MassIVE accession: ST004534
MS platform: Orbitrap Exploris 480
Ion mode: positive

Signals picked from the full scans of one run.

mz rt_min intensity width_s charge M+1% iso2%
974.250 2.32 2.2e4 4 - - -
953.297 2.32 2.2e4 4 - - -
965.028 2.33 6.2e4 9 - - -
960.392 2.33 5.7e4 5 - - -
979.621 2.33 5.1e4 4 - - -
955.324 2.33 4.8e4 5 - - -
951.422 2.33 4.6e4 4 - - -
957.255 2.33 3.9e4 3 - - -
958.945 2.33 3.7e4 7 - - -
996.200 2.33 3.6e4 5 - - -
966.264 2.33 3.5e4 6 - - -
972.255 2.33 3.3e4 5 - - -
963.107 2.34 7.8e4 9 1 79 -
963.686 2.34 5.6e4 5 - - -
961.997 2.34 5.2e4 5 - - -
958.239 2.34 4.3e4 5 - - -
954.061 2.34 2.9e4 7 - - -
987.033 2.35 5.4e4 5 - - -
966.088 2.35 5.2e4 9 - - -
1024.344 2.39 6.9e4 9 - - -
1032.525 2.39 5.6e4 9 - - -
1048.653 2.39 5.6e4 9 - - -
1017.229 2.39 5.5e4 9 - - -
1025.446 2.39 4.1e4 4 - - -
1040.892 2.40 7.7e4 9 - - -
1036.562 2.40 7.3e4 6 - - -
1021.603 2.40 6.5e4 9 - - -
1018.103 2.41 7.5e4 9 - - -
1026.339 2.41 7.4e4 8 - - -
1010.282 2.41 5.2e4 6 - - -
1017.343 2.41 5.1e4 5 - - -
1014.614 2.41 3.5e4 9 - - -
1029.776 2.42 7.0e4 9 - - -
1049.875 2.42 6.9e4 5 - - -
1049.944 2.42 6.6e4 9 - - -
1004.624 2.42 6.6e4 6 - - -
1003.720 2.42 6.4e4 8 - - -
1021.677 2.42 5.5e4 9 - - -
1044.330 2.42 5.4e4 9 - - -
1003.003 2.42 4.8e4 6 - - -
1008.050 2.42 4.4e4 6 - - -
1001.547 2.44 7.1e4 5 - - -
1001.928 2.44 7.1e4 4 - - -
1025.335 2.44 6.8e4 5 - - -
1046.252 2.44 6.6e4 8 - - -
1013.814 2.44 6.5e4 9 - - -
1039.835 2.44 6.4e4 6 - - -
1008.968 2.44 6.3e4 5 - - -
1013.752 2.44 6.0e4 6 - - -
1032.131 2.44 5.1e4 4 - - -
1011.314 2.44 4.4e4 6 - - -
1048.941 2.44 4.4e4 7 - - -
1018.285 2.44 3.2e4 6 - - -
1019.420 2.45 6.9e4 9 - - -
1005.809 2.45 6.1e4 5 - - -
1043.487 2.45 4.5e4 6 - - -
1001.641 2.46 7.2e4 8 - - -
1035.318 2.46 7.2e4 4 - - -
1003.208 2.46 6.7e4 4 1 66 -
1046.138 2.46 5.9e4 9 - - -
1048.720 2.46 5.6e4 8 - - -
1015.257 2.46 5.5e4 5 - - -
1007.133 2.46 5.5e4 6 - - -
1014.315 2.47 6.7e4 9 - - -
1000.928 2.47 5.7e4 4 - - -
1008.670 2.48 7.6e4 8 - - -
1012.808 2.48 7.3e4 6 - - -
1004.433 2.48 7.2e4 8 - - -
1013.447 2.48 7.1e4 4 - - -
1018.791 2.48 5.5e4 9 - - -
1004.716 2.48 5.4e4 9 - - -
1028.826 2.48 5.4e4 5 - - -
1006.597 2.48 4.8e4 5 - - -
1028.191 2.48 4.7e4 9 - - -
1046.819 2.48 4.6e4 8 - - -
1008.297 2.48 4.4e4 5 - - -
1009.025 2.48 3.2e4 6 - - -
1031.631 2.48 3.0e4 6 - - -
1002.590 2.50 7.7e4 7 - - -
1039.399 2.50 6.5e4 5 - - -
1011.484 2.50 6.0e4 8 - - -
1046.342 2.50 6.0e4 9 - - -
1030.209 2.50 3.9e4 6 - - -
1017.290 2.50 3.9e4 7 - - -
1009.589 2.51 7.7e4 4 - - -
1018.972 2.51 7.4e4 9 1 84 -
1006.526 2.51 6.7e4 9 - - -
1030.961 2.51 5.3e4 6 - - -
1044.984 2.51 5.2e4 9 - - -
1012.139 2.51 3.5e4 5 - - -
1027.449 2.51 3.3e4 4 - - -
1022.340 2.52 6.9e4 9 1 92 -
1008.839 2.52 5.2e4 6 - - -
1010.545 2.52 5.1e4 4 - - -
1010.111 2.52 5.0e4 4 - - -
1007.285 2.52 4.3e4 6 - - -
1092.923 2.56 7.2e4 3 - - -
1092.681 2.56 5.9e4 9 1 75 -
1078.578 2.56 5.8e4 9 - - -
1050.734 2.56 4.6e4 9 - - -
1080.607 2.56 4.2e4 6 - - -
1073.024 2.56 3.0e4 5 - - -
1094.347 2.57 6.9e4 9 - - -
1082.871 2.57 6.3e4 7 - - -
1062.388 2.57 5.7e4 9 - - -
1064.318 2.57 5.6e4 9 - - -
1067.435 2.57 5.2e4 9 - - -
1082.396 2.57 5.0e4 9 1 47 -
1080.380 2.57 4.8e4 6 - - -
1083.465 2.57 4.4e4 6 - - -
1075.962 2.57 3.9e4 9 - - -
1089.475 2.57 2.5e4 8 - - -
1095.701 2.58 6.9e4 4 - - -
1070.581 2.58 6.5e4 9 - - -
1079.854 2.58 5.5e4 8 - - -
1069.436 2.58 5.2e4 4 - - -
1078.664 2.58 5.2e4 8 - - -
1055.438 2.58 4.3e4 4 - - -
1079.371 2.58 4.2e4 6 - - -
1083.011 2.58 3.9e4 8 - - -
1065.632 2.58 3.2e4 4 - - -
1096.959 2.58 2.5e4 9 - - -
1078.136 2.58 2.3e4 4 - - -
1088.086 2.58 2.1e4 4 - - -
1051.367 2.59 7.7e4 8 - - -
1094.870 2.59 7.3e4 5 1 108 -
1075.522 2.59 7.1e4 9 - - -
1077.368 2.59 6.7e4 9 - - -
1090.673 2.59 6.5e4 5 - - -
1067.579 2.59 5.8e4 2 3 110 -
1054.603 2.59 5.7e4 6 - - -
1085.240 2.59 5.6e4 9 - - -
1064.475 2.59 5.5e4 6 - - -
1071.873 2.59 5.5e4 5 - - -
1089.829 2.59 5.2e4 3 - - -
1052.482 2.59 4.6e4 9 - - -
1079.300 2.59 3.5e4 6 - - -
1082.701 2.59 3.5e4 9 - - -
1098.791 2.59 3.1e4 9 - - -
1073.588 2.59 3.1e4 6 - - -
1063.248 2.59 2.7e4 4 - - -
1060.304 2.59 2.7e4 7 - - -
1050.008 2.59 1.7e4 4 - - -
1068.855 2.60 7.6e4 7 - - -
1096.357 2.60 6.6e4 6 1 93 -
1055.855 2.60 6.4e4 7 - - -
1080.524 2.60 5.5e4 6 - - -
1072.287 2.60 4.9e4 6 - - -
1081.511 2.60 4.8e4 6 - - -
1052.827 2.60 4.3e4 6 - - -
1058.849 2.60 4.1e4 8 - - -
1059.004 2.60 3.7e4 6 - - -
1090.570 2.60 3.5e4 8 - - -
1059.539 2.60 3.5e4 6 - - -
1088.470 2.60 3.4e4 6 - - -
1090.183 2.60 2.6e4 6 - - -
1080.224 2.60 2.6e4 8 2 153 -
1058.290 2.61 7.5e4 7 - - -
1067.491 2.61 7.5e4 8 - - -
1050.796 2.61 7.4e4 9 - - -
1061.808 2.61 5.6e4 6 - - -
1091.004 2.61 5.3e4 9 1 89 -
1075.272 2.61 4.8e4 6 - - -
1091.277 2.61 4.3e4 9 - - -
1089.461 2.61 4.3e4 7 - - -
1060.505 2.61 4.0e4 8 - - -
1054.690 2.61 4.0e4 8 2 84 -
1083.278 2.61 3.9e4 7 - - -
1073.013 2.61 3.6e4 6 - - -
1098.905 2.61 3.5e4 5 - - -
1063.133 2.61 3.1e4 6 - - -
1068.249 2.61 3.0e4 6 1 95 -
1061.539 2.61 2.4e4 6 - - -
1063.967 2.63 7.7e4 9 - - -
1077.570 2.63 7.6e4 9 - - -
1067.673 2.63 5.8e4 9 2 67 -
1089.321 2.63 5.3e4 9 3 200 -
1054.840 2.63 5.1e4 5 - - -
1081.452 2.63 4.1e4 8 - - -
1079.448 2.63 3.7e4 9 - - -
1060.932 2.63 3.4e4 7 - - -
1084.552 2.63 2.9e4 6 - - -
1095.264 2.63 2.8e4 6 - - -
1075.576 2.64 6.1e4 9 3 220 -
1074.876 2.64 5.8e4 9 - - -
1050.869 2.64 5.4e4 6 - - -
1057.536 2.64 4.7e4 4 1 86 -
1072.864 2.64 4.6e4 9 - - -
1070.119 2.64 4.4e4 7 - - -
1082.298 2.64 4.3e4 4 - - -
1052.612 2.64 4.3e4 7 - - -
1080.861 2.64 4.2e4 9 - - -
1061.943 2.64 4.2e4 9 - - -
1059.250 2.64 3.6e4 8 - - -
1062.241 2.64 3.2e4 8 - - -
1089.981 2.64 2.1e4 4 2 144 -
1092.336 2.65 7.5e4 6 2 97 -
1066.543 2.65 6.7e4 9 - - -
1064.699 2.65 6.2e4 8 - - -
1056.591 2.65 5.8e4 9 1 84 -
1054.489 2.65 5.8e4 8 1 90 -
1077.662 2.65 5.2e4 6 - - -
1066.981 2.65 5.1e4 7 1 82 -
1081.938 2.65 5.0e4 7 - - -
1079.589 2.65 5.0e4 8 - - -
1097.038 2.65 3.7e4 9 - - -
1090.749 2.65 3.0e4 6 - - -
1093.111 2.65 2.8e4 5 - - -
1062.002 2.65 2.4e4 6 - - -
1088.814 2.66 7.2e4 9 - - -
1086.318 2.66 6.9e4 7 - - -
1058.777 2.66 6.7e4 9 2 64 -
1077.978 2.66 6.4e4 9 - - -
1067.853 2.66 6.4e4 6 2 186 -
1081.869 2.66 6.3e4 4 - - -
1052.889 2.66 6.2e4 9 1 99 -
1052.962 2.66 6.1e4 6 1 92 -
1071.695 2.66 5.7e4 4 - - -
1078.510 2.66 5.3e4 9 - - -
1082.772 2.66 4.6e4 7 - - -
1094.489 2.66 4.6e4 4 - - -
1086.474 2.66 4.3e4 5 - - -
1095.944 2.66 3.9e4 8 - - -
1051.016 2.66 3.7e4 8 - - -
1098.268 2.66 3.6e4 4 - - -
1052.495 2.66 3.5e4 6 - - -
1063.545 2.66 3.4e4 9 - - -
1066.130 2.66 3.2e4 3 - - -
1062.461 2.66 3.0e4 5 - - -
1084.469 2.66 3.0e4 7 - - -
1096.884 2.67 7.5e4 5 - - -
1094.688 2.67 7.1e4 9 - - -
1061.390 2.67 7.0e4 9 - - -
1074.267 2.67 6.0e4 9 - - -
1083.553 2.67 5.7e4 8 - - -
1080.300 2.67 5.1e4 9 1 84 -
1079.988 2.67 4.8e4 9 - - -
1055.913 2.67 4.8e4 4 - - -
1076.229 2.67 4.7e4 7 - - -
1076.973 2.67 4.6e4 9 - - -
1094.264 2.67 4.1e4 4 - - -
1093.004 2.67 3.2e4 8 - - -
1069.868 2.69 6.5e4 6 - - -
1070.445 2.69 5.6e4 7 - - -
1051.733 2.69 4.0e4 9 - - -
1080.369 2.69 3.8e4 6 - - -
1141.818 2.72 6.4e4 9 - - -
1140.031 2.72 6.1e4 5 3 161 -
1111.268 2.72 4.3e4 6 - - -
1139.099 2.72 4.2e4 4 - - -
1119.030 2.72 2.8e4 9 - - -
1146.920 2.73 7.2e4 3 - - -
1112.493 2.73 7.1e4 9 - - -
1138.339 2.73 6.8e4 9 - - -
1143.730 2.73 6.1e4 9 - - -
1146.690 2.73 5.8e4 8 - - -
1106.676 2.73 4.9e4 4 - - -
1102.302 2.73 4.8e4 7 - - -
1129.061 2.73 4.2e4 5 - - -
1130.670 2.75 7.1e4 6 - - -
1127.451 2.75 5.3e4 6 - - -
1121.287 2.75 5.0e4 4 - - -
1115.033 2.75 4.2e4 8 - - -
1141.947 2.76 7.1e4 8 - - -
1117.045 2.76 5.7e4 4 - - -
1107.269 2.76 5.5e4 8 - - -
1129.461 2.76 5.4e4 7 - - -
1102.538 2.76 5.4e4 9 - - -
1126.070 2.76 5.1e4 6 - - -
1101.310 2.77 7.7e4 9 2 126 -
1142.554 2.77 7.7e4 8 2 120 -
1121.729 2.77 7.1e4 5 - - -
1114.253 2.77 6.8e4 9 - - -
1145.354 2.77 6.8e4 7 - - -
1117.644 2.77 5.4e4 9 - - -
1101.252 2.77 5.2e4 9 - - -
1146.435 2.77 4.4e4 3 3 306 -
1109.335 2.78 6.3e4 6 - - -
1116.490 2.78 5.9e4 8 1 89 -
1137.649 2.78 4.8e4 6 - - -
1116.622 2.79 7.4e4 8 - - -
1141.431 2.79 5.1e4 6 - - -
1138.946 2.79 4.8e4 8 - - -
1145.627 2.79 4.3e4 6 - - -
1116.845 2.79 4.3e4 6 - - -
1148.531 2.79 3.4e4 5 - - -
1118.253 2.80 7.8e4 6 - - -
1121.761 2.80 7.7e4 9 - - -
1111.871 2.80 7.6e4 7 - - -
1129.218 2.80 7.2e4 9 - - -
1108.429 2.80 5.6e4 4 - - -
1121.844 2.80 5.4e4 9 - - -
1148.655 2.80 5.3e4 9 - - -
1124.073 2.80 5.1e4 6 - - -
1104.492 2.80 4.3e4 4 - - -
1105.311 2.80 4.0e4 6 - - -
1110.175 2.80 3.5e4 6 - - -
1134.710 2.82 7.7e4 9 - - -
1132.805 2.82 6.9e4 7 - - -
1144.720 2.82 6.6e4 4 - - -
1138.259 2.82 6.6e4 8 - - -
1136.485 2.82 6.5e4 9 - - -
1137.002 2.82 6.4e4 9 1 83 -
1144.072 2.82 5.7e4 9 2 86 -
1107.692 2.82 5.4e4 9 - - -
1112.988 2.82 4.8e4 6 - - -
1116.250 2.82 4.5e4 4 - - -
1121.168 2.82 4.4e4 5 - - -
1103.542 2.82 3.0e4 6 - - -
1120.264 2.83 7.5e4 5 - - -
1146.085 2.83 6.8e4 4 2 89 -
1123.809 2.83 6.5e4 6 - - -
1145.515 2.83 6.4e4 4 - - -
1114.763 2.83 6.1e4 8 - - -
1141.659 2.83 6.0e4 9 - - -
1115.197 2.83 5.0e4 5 - - -
1119.510 2.83 4.7e4 7 - - -
1143.591 2.83 4.7e4 8 - - -
1109.970 2.83 4.4e4 5 - - -
1112.142 2.83 4.0e4 7 - - -
1124.504 2.83 4.0e4 5 - - -
1136.398 2.83 3.2e4 6 - - -
1132.233 2.84 6.5e4 6 - - -
1147.438 2.84 5.7e4 4 - - -
1146.270 2.84 5.4e4 5 - - -
1129.393 2.84 4.1e4 4 - - -
1135.915 2.85 6.4e4 4 - - -
1117.569 2.85 6.3e4 8 - - -
1198.693 2.90 6.0e4 4 - - -
1159.102 2.90 5.2e4 5 - - -
1175.301 2.91 7.8e4 5 - - -
1151.595 2.91 6.7e4 4 3 137 -
1153.656 2.91 5.7e4 6 - - -
1151.312 2.92 7.7e4 5 - - -
1176.374 2.92 7.3e4 4 - - -
1179.053 2.92 6.1e4 5 - - -
1195.571 2.92 5.6e4 6 - - -
1165.900 2.92 5.4e4 4 2 99 -
1158.838 2.92 3.7e4 4 - - -
1155.388 2.94 7.1e4 8 - - -
1189.577 2.94 5.7e4 6 - - -
1193.273 2.95 6.8e4 6 - - -
1152.119 2.95 6.4e4 6 - - -
1153.522 2.95 6.2e4 5 - - -
1193.638 2.95 6.1e4 8 - - -
1171.414 2.95 6.0e4 4 - - -
1155.237 2.95 5.9e4 6 - - -
1192.712 2.95 5.9e4 6 - - -
1164.543 2.95 4.5e4 6 - - -
1184.089 2.96 7.5e4 6 - - -
1150.382 2.96 7.4e4 5 - - -
1151.022 2.96 6.9e4 6 - - -
1179.882 2.97 7.4e4 6 - - -
1153.941 2.97 7.1e4 6 - - -
1195.286 2.97 6.7e4 6 - - -
1197.567 2.98 6.5e4 7 - - -
1164.494 2.98 5.7e4 4 - - -
1199.458 2.99 4.3e4 7 - - -
1171.330 3.01 5.3e4 4 - - -
1198.632 3.01 4.2e4 5 - - -
